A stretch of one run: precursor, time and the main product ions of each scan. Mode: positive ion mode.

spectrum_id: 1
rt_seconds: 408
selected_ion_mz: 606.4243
mz: [193.0859,277.1786,309.2076,316.1113,320.2267,322.2245,393.8981,418.6510,500.0739,524.3669,552.9854,564.3150,594.5180,606.4199]
int: [71,92,84,72,66,100,59,56,63,69,66,59,67,77]

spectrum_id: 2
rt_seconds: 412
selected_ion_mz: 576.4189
mz: [90.9350,183.2159,211.1475,357.3946,394.4470,418.0408,447.1857,511.3182,513.0016,516.5351,544.0370,554.0383,555.2750,576.4171]
int: [61,62,59,58,60,59,77,76,68,59,63,65,58,100]

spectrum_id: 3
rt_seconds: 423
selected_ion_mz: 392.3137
mz: [192.9007,234.1221,262.1768,274.2229,276.9402,299.0793,300.9258,329.0026,336.3232,343.3373,349.9771,350.2898,390.3001,392.3185]
int: [29,32,36,33,31,31,28,29,40,30,32,32,47,100]

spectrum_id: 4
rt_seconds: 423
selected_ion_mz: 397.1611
mz: [79.0279,164.9034,181.0845,240.8468,246.9317,267.1709,291.9198,294.2796,321.2134,330.9862,339.0682,351.3254,395.2611,395.4095]
int: [68,79,68,100,78,86,78,69,58,74,84,65,78,78]

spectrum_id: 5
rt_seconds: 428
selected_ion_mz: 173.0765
mz: [100.0599,115.9639,124.1262,126.9766,130.9655,131.9278,139.0322,147.0818,155.1026,171.1071,171.1502]
int: [57,37,50,49,19,26,37,47,37,100,37]

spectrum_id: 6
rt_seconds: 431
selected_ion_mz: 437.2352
mz: [135.1155,162.9071,237.1202,301.2053,357.3458,381.2003,381.3130,397.8396,416.2737,421.3529,421.4148,431.1637,435.1626,437.2399]
int: [57,79,56,49,57,51,50,61,63,51,59,58,63,100]

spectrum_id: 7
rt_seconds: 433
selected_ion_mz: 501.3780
mz: [144.0796,181.0497,251.9073,304.0148,320.9888,327.1617,353.9998,376.2960,382.4635,421.1413,439.2299,452.9919,473.2106,501.3843]
int: [40,35,37,41,42,32,32,32,33,35,36,32,37,100]

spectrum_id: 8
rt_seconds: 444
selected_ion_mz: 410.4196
mz: [99.9068,188.0012,195.1226,197.1170,253.9507,278.3023,296.0600,321.2169,352.2693,366.3731,367.2264,379.1953,381.2896,408.3538]
int: [86,92,89,100,85,78,82,85,89,80,86,83,86,83]

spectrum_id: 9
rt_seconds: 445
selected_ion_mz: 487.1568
mz: [125.0564,153.8789,241.0938,258.9962,272.9957,301.1777,311.2991,324.8561,419.1744,424.1754,441.5297,444.3259,461.1862,469.3030]
int: [67,92,71,81,82,68,71,67,68,74,100,67,69,78]

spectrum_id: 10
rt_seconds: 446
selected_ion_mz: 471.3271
mz: [92.0918,115.9682,182.9764,204.0123,280.7898,311.1132,332.8452,413.4581,417.1304,419.3513,430.1937,431.8165,433.8358,471.3307]
int: [48,44,45,46,37,40,39,43,34,39,42,35,37,100]

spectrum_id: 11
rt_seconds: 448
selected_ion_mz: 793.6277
mz: [221.1710,236.1594,243.1395,250.1793,265.3307,294.1773,362.3117,368.1151,408.3107,409.3146,411.7814,420.3661,644.3219,734.1453]
int: [78,43,39,53,37,38,32,34,100,50,32,35,35,38]

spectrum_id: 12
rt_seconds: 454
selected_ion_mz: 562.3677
mz: [171.0591,216.9000,233.1796,393.9573,424.7901,451.1101,460.6609,546.1917,558.9932,559.1270,559.3810,559.4200,560.3987,562.3634]
int: [36,43,34,35,45,43,35,38,41,68,96,96,100,68]

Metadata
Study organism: Homo sapiens
MS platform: maXis
Study: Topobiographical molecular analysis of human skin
